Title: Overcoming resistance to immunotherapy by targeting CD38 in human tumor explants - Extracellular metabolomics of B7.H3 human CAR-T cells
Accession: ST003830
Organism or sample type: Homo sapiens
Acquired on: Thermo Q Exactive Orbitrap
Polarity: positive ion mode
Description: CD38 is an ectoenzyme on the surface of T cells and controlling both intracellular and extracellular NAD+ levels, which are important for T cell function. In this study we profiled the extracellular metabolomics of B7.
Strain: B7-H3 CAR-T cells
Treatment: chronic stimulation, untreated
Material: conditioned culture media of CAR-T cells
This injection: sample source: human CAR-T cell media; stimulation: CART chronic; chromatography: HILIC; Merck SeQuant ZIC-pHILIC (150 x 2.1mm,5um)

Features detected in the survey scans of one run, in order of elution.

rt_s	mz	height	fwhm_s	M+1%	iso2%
266	187.072	8.6e5	13	-	-
266	107.060	7.8e5	14	-	-
266	128.042	5.8e5	15	-	-
266	347.083	5.8e5	21	-	-
266	267.109	5.1e5	13	-	-
266	190.071	4.9e5	55	-	-
266	323.095	4.4e5	9	-	-
267	152.057	2.1e6	13	-	-
267	467.196	1.3e6	14	38	-
267	261.108	9.8e5	17	-	-
267	246.114	8.4e5	15	-	-
267	198.097	7.0e5	9	-	-
267	353.293	5.4e5	12	-	-
267	194.085	5.3e5	45	-	-
267	166.050	5.1e5	11	-	-
267	159.092	5.0e5	18	-	-
267	619.186	4.1e5	9	-	-
267	100.112	3.9e5	30	-	-
267	661.236	3.8e5	12	-	-
268	198.077	7.5e5	11	-	-
268	157.061	4.6e5	11	-	-
268	139.042	4.0e5	14	-	-
268	359.175	3.5e5	7	-	-
270	210.134	2.3e6	17	-	-
270	124.087	2.3e6	53	-	-
270	112.087	2.1e6	5	-	-
270	139.087	2.0e6	13	-	-
270	173.092	1.6e6	20	-	-
270	73.076	1.6e6	5	-	-
270	98.071	1.5e6	6	-	-
270	146.118	1.5e6	24	-	-
270	333.177	1.4e6	20	-	-
270	370.154	1.1e6	32	-	-
270	101.071	8.8e5	7	-	-
270	137.082	8.7e5	8	-	-
270	155.093	7.6e5	5	-	-
270	97.076	7.6e5	11	-	-
270	122.071	6.6e5	9	-	-
272	422.186	3.3e6	21	-	-
272	183.094	1.5e6	7	-	-
272	403.183	1.3e6	10	24	-
272	261.071	1.2e6	7	-	-
272	275.139	5.7e5	32	-	-
272	260.076	3.9e5	50	-	-
272	243.080	3.4e5	18	-	-
274	114.098	2.6e6	6	-	-
274	114.080	1.4e6	14	-	-
274	114.054	1.3e6	14	-	-
274	141.066	9.1e5	14	-	-
274	469.195	8.3e5	24	-	-
274	355.063	5.4e5	11	-	-
274	164.082	4.3e5	8	-	-
274	371.168	4.1e5	11	-	-
274	352.198	3.8e5	7	-	-
274	114.087	3.7e5	14	-	-
274	353.290	3.6e5	10	-	-
275	199.085	1.6e6	41	-	-
275	397.081	1.4e6	36	-	-
275	326.146	6.0e5	20	-	-
275	152.022	4.9e5	14	-	-
276	86.071	2.7e6	15	-	-
276	129.066	1.9e6	11	-	-
276	154.990	8.8e5	11	-	-
276	202.217	7.6e5	202	-	-
276	169.134	7.5e5	30	-	-
276	279.131	6.4e5	11	-	-
276	118.082	4.8e5	13	-	-
277	228.122	1.8e6	13	-	-
277	488.157	6.0e5	10	-	-
277	176.071	4.8e5	23	-	-
277	128.034	4.6e5	17	-	-
277	249.107	4.1e5	7	-	-
278	114.034	2.9e6	7	-	-
278	402.114	1.8e6	15	-	-
278	114.074	1.2e6	16	-	-
278	441.198	5.2e5	17	-	-
280	116.073	1.0e6	15	-	-
280	115.073	8.6e5	18	-	-
280	350.121	7.2e5	31	-	-
280	220.069	3.4e5	25	-	-
281	339.141	2.4e6	10	-	-
281	215.139	1.0e6	29	-	-
281	423.189	9.6e5	20	-	-
281	144.102	7.8e5	30	-	-
281	237.087	4.1e5	17	-	-
282	212.103	1.4e6	33	-	-
282	311.037	5.0e5	14	-	-
282	322.176	4.8e5	22	-	-
282	139.070	4.3e5	11	-	-
282	96.056	4.2e5	25	-	-
283	226.082	2.1e6	16	-	-
283	130.050	3.9e5	7	-	-
284	278.087	2.2e6	15	-	-
284	508.186	3.9e5	8	-	-
285	241.064	1.6e6	20	-	-
285	597.205	1.4e6	20	-	-
285	170.092	8.4e5	21	-	-
286	241.155	2.9e6	24	13	-
286	174.113	5.2e5	68	-	-
288	298.114	2.0e6	16	-	-
288	356.125	8.3e5	21	-	-
288	88.076	7.5e5	38	-	-
288	229.082	4.6e5	15	-	-
289	77.038	1.2e6	6	-	-
289	172.116	7.5e5	16	-	-
289	353.081	6.1e5	8	-	-
289	181.080	5.8e5	24	-	-
289	377.105	5.2e5	38	-	-
290	121.078	2.1e6	6	-	-
290	166.076	1.8e6	15	-	-
290	197.075	1.1e6	20	-	-
290	404.218	1.0e6	24	-	-
290	198.078	1.0e6	39	-	-
290	120.091	7.3e5	11	-	-
290	347.137	5.7e5	28	-	-
290	353.297	4.8e5	14	-	-
291	353.139	2.4e6	31	-	-
291	311.122	1.9e6	33	-	-
291	128.053	1.9e6	28	-	-
291	120.074	1.5e6	8	-	-
291	148.076	1.3e6	13	-	-
291	120.073	1.1e6	7	-	-
291	120.089	7.6e5	15	-	-
291	93.070	6.1e5	10	-	-
291	253.131	5.8e5	28	-	-
291	243.097	5.4e5	31	-	-
291	598.207	4.9e5	11	-	-
291	393.069	4.5e5	9	-	-
292	119.073	1.4e6	17	-	-
292	162.039	8.1e5	21	-	-
292	293.113	7.4e5	21	-	-
292	290.087	4.6e5	55	-	-
292	149.063	4.6e5	14	-	-
292	337.101	3.4e5	6	-	-
293	114.037	2.8e6	24	-	-
293	91.054	2.7e6	18	-	-
293	250.092	2.4e6	28	-	-
293	207.113	2.4e6	16	-	-
293	246.099	1.9e6	22	-	-
293	77.038	1.5e6	11	-	-
293	411.178	1.5e6	14	-	-
293	518.196	1.2e6	21	41	-
293	121.065	1.2e6	17	-	-
293	455.138	1.0e6	15	-	-
293	263.121	9.7e5	28	-	-
293	158.090	7.8e5	14	-	-
293	411.124	6.6e5	16	-	-
293	314.110	6.1e5	16	-	-
293	154.098	5.4e5	41	-	-
293	283.122	5.2e5	41	-	-
293	91.053	5.2e5	47	-	-
293	178.118	5.1e5	13	-	-
294	331.109	2.4e6	32	-	-
294	210.050	1.2e6	20	-	-
294	186.088	8.3e5	14	-	-
294	267.077	5.8e5	46	-	-
294	420.202	5.6e5	18	-	-
294	311.160	4.1e5	20	-	-
296	166.096	3.2e6	11	-	-
296	173.045	2.7e6	22	-	-
296	550.198	2.6e6	16	29	-
296	166.142	1.6e6	20	-	-
296	560.206	1.4e6	20	-	-
296	325.154	1.2e6	41	28	-
296	166.111	9.4e5	16	-	-
296	166.101	8.8e5	21	-	-
296	120.096	7.7e5	15	-	-
296	79.054	7.0e5	18	-	-
296	396.131	6.7e5	13	-	-
296	176.106	6.7e5	10	-	-
296	352.939	5.3e5	23	-	-
296	312.126	4.5e5	32	-	-
297	168.093	3.4e6	16	-	-
297	727.208	2.7e6	25	38	20
297	121.078	2.6e6	10	-	-
297	353.094	2.4e6	52	-	-
297	166.028	1.9e6	10	-	-
297	120.115	1.3e6	15	-	-
297	247.092	1.0e6	20	-	-
297	392.076	9.8e5	25	-	-
297	161.046	9.8e5	11	-	-
297	353.088	8.4e5	11	-	-
297	102.047	8.3e5	17	-	-
297	192.102	5.7e5	28	-	-
297	88.278	5.4e5	24	-	-
297	142.086	3.6e5	17	-	-
298	705.225	2.8e6	22	-	-
298	174.058	1.9e6	23	-	-
298	347.083	1.0e6	14	-	-
298	481.176	9.8e5	11	-	-
298	105.070	6.4e5	23	-	-
298	152.108	6.3e5	15	-	-
298	197.092	5.7e5	26	-	-
298	181.080	5.1e5	13	-	-
298	377.105	4.5e5	7	-	-
298	97.076	3.7e5	25	-	-
299	353.098	1.8e6	25	-	-
299	230.114	9.6e5	17	-	-
299	256.101	5.1e5	21	-	-
299	491.235	4.9e5	14	-	-
299	98.071	4.6e5	7	-	-
300	325.121	1.1e6	30	-	-
300	166.104	4.7e5	13	-	-
300	220.043	4.7e5	16	-	-
300	140.082	4.2e5	14	-	-
301	157.061	2.2e6	37	-	-
301	395.127	1.8e6	25	-	-
301	186.076	1.4e6	24	-	-
301	268.133	1.0e6	9	-	-
301	169.084	7.3e5	15	-	-
301	177.102	5.8e5	38	-	-
301	172.080	5.1e5	25	-	-
301	353.291	4.2e5	21	-	-
301	171.149	3.6e5	29	-	-
303	155.034	2.2e6	22	-	-
303	127.123	9.1e5	13	-	-
304	83.060	3.5e6	40	-	-
304	213.099	1.6e6	32	-	-
304	200.092	1.0e6	61	-	-
304	144.982	8.1e5	56	-	-
304	252.034	6.4e5	49	-	-
304	190.071	4.4e5	24	-	-
304	84.081	3.5e5	13	-	-
305	230.139	2.2e6	28	-	-
305	320.151	1.4e6	11	-	-
305	248.149	1.3e6	30	-	-
305	398.128	1.0e6	16	-	-
305	329.093	7.2e5	30	-	-
305	222.080	6.5e5	24	-	-
305	415.098	6.4e5	36	-	-
305	417.109	5.2e5	14	-	-
305	393.070	5.2e5	13	-	-
305	160.061	3.7e5	22	-	-
305	168.138	3.6e5	31	-	-
305	279.159	3.5e5	20	-	-
305	186.113	3.5e5	20	-	-
306	242.114	1.3e6	22	-	-
306	332.111	5.5e5	33	-	-
306	312.095	4.7e5	16	-	-
306	168.066	4.5e5	22	-	-
306	331.130	3.6e5	10	-	-
307	137.039	7.9e5	8	-	-
307	184.061	4.2e5	32	-	-
307	273.078	3.5e5	11	-	-
308	313.092	3.4e6	21	-	-
308	124.087	1.6e6	31	-	-
308	189.073	1.4e6	13	-	-
308	176.071	1.4e6	7	-	-
308	201.087	1.3e6	20	-	-
308	204.087	1.3e6	23	-	-
308	458.200	8.8e5	13	-	-
308	213.087	7.8e5	21	-	-
308	167.085	5.7e5	10	-	-
308	172.116	5.5e5	39	-	-
308	186.096	4.6e5	18	-	-
308	155.107	4.1e5	23	-	-
308	494.222	3.6e5	20	-	-
308	357.118	3.4e5	13	-	-
309	258.134	2.6e6	30	17	-
309	414.121	2.4e6	18	19	-
309	127.087	2.1e6	8	-	-
309	413.125	1.9e6	18	-	-
309	144.066	1.6e6	22	-	-
309	137.040	1.4e6	6	-	-
309	139.098	1.4e6	14	-	-
309	510.227	7.3e5	13	-	-
309	145.048	6.7e5	14	-	-
309	176.092	6.5e5	28	-	-
309	358.167	5.9e5	10	-	-
309	220.082	5.9e5	23	-	-
309	132.066	5.8e5	24	-	-
309	308.117	5.5e5	21	-	-
309	186.160	4.3e5	46	-	-
309	254.141	4.1e5	11	-	-
309	144.051	3.9e5	11	-	-
309	261.108	3.9e5	25	-	-
309	457.204	3.8e5	7	-	-
309	288.092	3.7e5	15	-	-
309	237.114	3.4e5	9	-	-
311	394.188	3.7e6	18	20	-
311	195.077	2.2e6	15	-	-
311	409.185	1.6e6	16	-	-
311	127.050	9.1e5	28	-	-
311	126.055	4.8e5	47	-	-
311	376.177	4.8e5	20	-	-
311	100.044	4.6e5	15	-	-
311	113.071	4.5e5	23	-	-
311	408.188	4.1e5	20	-	-
311	218.102	3.9e5	25	-	-
311	411.185	3.5e5	15	-	-
312	185.092	3.8e6	16	-	-
312	308.155	1.3e6	15	-	-
312	151.087	1.2e6	15	-	-
312	393.192	9.8e5	20	-	-
312	141.071	7.6e5	17	-	-
312	126.060	4.9e5	15	-	-
312	183.077	4.5e5	25	-	-
312	260.044	4.0e5	16	-	-
312	174.081	3.8e5	14	-	-
312	319.043	3.8e5	11	-	-
312	109.101	3.7e5	25	-	-
312	280.139	3.6e5	20	-	-
313	101.041	3.2e6	14	-	-
313	104.071	2.9e6	24	-	-
313	192.092	2.4e6	16	-	-
313	291.119	2.3e6	16	-	-
313	292.125	2.2e6	17	-	-
313	123.081	1.1e6	13	-	-
313	156.070	8.8e5	16	-	-
313	118.067	7.7e5	14	-	-
313	261.040	7.7e5	20	-	-
313	294.172	7.4e5	22	-	-
313	511.138	5.9e5	10	-	-
313	330.082	5.6e5	20	-	-
313	412.129	5.0e5	18	-	-
313	187.225	4.9e5	15	-	-
313	124.057	4.8e5	14	-	-
313	364.136	4.6e5	11	-	-
313	156.051	4.6e5	20	-	-
313	388.125	4.2e5	14	-	-
313	505.243	4.0e5	14	-	-
313	201.074	3.6e5	18	-	-
313	340.141	3.5e5	10	-	-
314	157.067	2.9e6	15	9	-
314	142.067	2.6e6	16	14	-
314	410.181	1.9e6	15	-	-
314	127.056	1.8e6	15	-	-
314	228.098	1.4e6	11	-	-
314	175.077	1.3e6	15	-	-
314	240.109	7.1e5	11	-	-
314	315.103	7.0e5	9	-	-
314	110.035	5.6e5	14	-	-
314	231.044	5.1e5	14	-	-
314	185.056	5.0e5	15	-	-
314	152.071	4.9e5	25	-	-
314	514.155	4.1e5	18	-	-
314	291.640	3.9e5	20	-	-
314	283.140	3.8e5	23	-	-
315	255.098	2.9e6	47	-	-
315	128.071	1.4e6	87	-	-
315	212.103	8.4e5	26	-	-
315	119.035	7.5e5	14	-	-
315	102.055	6.5e5	21	-	-
315	207.071	5.9e5	9	-	-
315	138.055	5.0e5	14	-	-
315	310.114	4.9e5	24	-	-
315	282.118	4.8e5	15	-	-
315	294.125	4.7e5	10	-	-
315	214.144	4.1e5	17	-	-
315	104.107	3.6e5	39	-	-
316	295.066	2.8e6	15	-	-
316	130.159	2.6e6	29	-	-
316	142.050	1.7e6	18	-	-
316	273.084	1.1e6	13	-	-
316	147.085	6.4e5	32	-	-
316	315.118	5.2e5	15	-	-
316	213.124	4.5e5	18	-	-
317	137.042	1.5e6	15	-	-
317	248.094	1.1e6	18	-	-
317	200.055	9.0e5	18	-	-
317	73.076	8.2e5	7	-	-
317	203.103	7.2e5	24	-	-
317	302.104	4.1e5	10	-	-
317	183.069	4.1e5	13	-	-
317	513.158	3.9e5	18	-	-
317	89.071	3.6e5	17	-	-
317	169.061	3.5e5	17	-	-
319	175.002	2.5e6	21	-	-
319	273.125	2.2e6	10	19	-
319	137.040	2.0e6	16	-	-
319	137.071	1.4e6	18	-	-
319	124.039	6.3e5	25	-	-
319	178.072	5.5e5	15	-	-
319	237.196	3.5e5	52	-	-
320	269.144	2.2e6	14	-	-
320	509.218	1.6e6	64	-	-
320	148.097	1.3e6	20	-	-
320	172.097	7.6e5	18	-	-
320	287.141	6.4e5	9	-	-
320	272.129	5.4e5	14	-	-
320	323.186	4.4e5	8	-	-
321	424.215	3.2e6	8	17	-
321	324.182	1.9e6	9	15	-
321	92.110	1.9e6	6	-	-
321	423.219	1.3e6	10	-	-
321	266.104	1.2e6	9	-	-
321	380.172	6.1e5	8	-	-
321	109.076	4.9e5	25	-	-
321	366.137	4.1e5	8	-	-
321	292.139	3.4e5	25	-	-
322	262.165	1.3e6	24	17	-
322	428.156	1.0e6	9	-	-
322	687.214	3.8e5	9	-	-
323	169.097	1.2e6	31	-	-
324	275.157	4.6e5	15	-	-
324	232.135	4.2e5	16	-	-
324	363.229	3.7e5	8	-	-
325	217.097	9.4e5	18	-	-
325	234.149	4.9e5	52	-	-
325	345.130	4.9e5	13	-	-
